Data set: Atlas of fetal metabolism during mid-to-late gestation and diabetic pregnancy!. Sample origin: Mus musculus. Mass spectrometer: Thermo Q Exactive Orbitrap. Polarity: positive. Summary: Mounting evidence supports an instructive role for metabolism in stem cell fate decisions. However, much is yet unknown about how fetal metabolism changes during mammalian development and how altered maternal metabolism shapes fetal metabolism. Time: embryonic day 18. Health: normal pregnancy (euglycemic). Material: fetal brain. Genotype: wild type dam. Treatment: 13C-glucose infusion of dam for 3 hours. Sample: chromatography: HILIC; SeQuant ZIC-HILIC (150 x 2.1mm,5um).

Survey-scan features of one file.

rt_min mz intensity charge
25.58 148.0963 4.7e3 -
25.58 331.1845 4.0e3 -
25.64 241.2154 4.1e3 -
25.69 304.2985 1.7e4 -
25.69 170.0807 4.7e3 -
25.75 171.1198 7.6e3 -
25.75 422.1827 5.4e3 -
25.75 199.1321 4.5e3 -
25.75 215.1381 4.4e3 -
25.75 81.0174 3.9e3 -
25.81 212.0717 1.1e4 -
25.81 91.0545 6.5e3 -
25.81 315.1480 6.1e3 -
25.81 468.3871 5.6e3 -
25.81 268.1531 4.8e3 -
25.81 209.1526 4.5e3 -
25.81 205.1176 4.2e3 -
25.87 202.2158 2.6e4 -
25.87 212.1144 9.5e3 -
25.87 171.1045 7.1e3 -
25.87 393.2841 5.3e3 -
25.87 452.3927 4.9e3 -
25.87 177.0852 4.8e3 -
25.87 177.1479 4.3e3 -
25.92 327.0763 6.6e3 -
25.92 399.2109 5.8e3 -
25.92 294.1321 5.2e3 -
25.92 167.0811 4.8e3 -
25.92 192.1378 4.4e3 -
25.92 157.1331 4.3e3 -
25.92 185.1278 4.3e3 -
25.99 213.0937 2.1e4 -
25.99 251.1265 5.2e3 -
25.99 193.1427 5.2e3 -
25.99 225.1837 5.0e3 -
25.99 223.1681 4.9e3 -
26.05 228.2676 8.0e3 -
26.10 490.9782 5.5e3 -
26.10 155.0809 4.3e3 -
26.10 209.0593 3.9e3 -
26.16 138.0909 4.6e3 -
26.22 245.2098 4.1e3 -
26.28 84.0811 4.9e3 -
26.28 241.1786 4.5e3 -
26.33 214.2520 6.1e3 -
26.33 122.0962 4.6e3 -
26.33 190.1432 4.5e3 -
26.33 218.1097 3.7e3 -
26.39 366.2088 4.8e3 -
26.39 116.1069 4.5e3 -
26.39 89.0712 3.8e3 -
26.45 213.1949 6.2e3 -
26.51 174.1847 5.6e3 -
26.51 104.0987 4.9e3 -
26.51 140.0701 4.8e3 -
26.56 342.1683 4.9e3 -
26.62 214.2159 7.1e3 -
26.62 179.1059 4.8e3 -
26.62 266.9136 3.9e3 -
26.68 158.1898 3.8e4 -
26.68 139.0749 5.7e3 -
26.68 421.1983 5.0e3 -
26.68 215.1381 4.3e3 -
26.68 134.0807 4.2e3 -
26.74 200.2365 1.1e4 -
26.74 212.0775 1.0e4 -
26.74 237.0763 4.8e3 -
26.74 119.0854 4.2e3 -
26.80 186.2210 4.3e4 -
26.80 177.1480 4.4e3 -
26.85 194.1533 6.9e3 -
26.85 224.0906 5.0e3 -
26.97 135.0800 5.2e3 -
26.97 309.1795 5.2e3 -
26.97 187.2242 5.0e3 -
27.02 212.0722 1.3e4 -
27.02 103.0867 5.6e3 -
27.14 225.1840 5.0e3 -
27.14 238.1988 4.9e3 -
27.14 299.1590 4.4e3 -
27.14 236.0803 4.2e3 -
27.20 212.1144 9.5e3 -
27.20 512.4133 4.1e3 -
27.26 231.1582 4.5e3 -
27.31 252.2057 5.1e3 -
27.37 104.0988 4.9e3 -
27.43 111.0804 4.7e3 -
27.43 173.1279 4.2e3 -
27.48 155.0697 4.2e3 -
27.54 136.1045 4.7e3 -
27.60 212.1732 1.8e4 -
27.66 212.1268 3.5e4 -
27.66 193.1428 4.7e3 -
27.77 212.0568 2.3e4 -
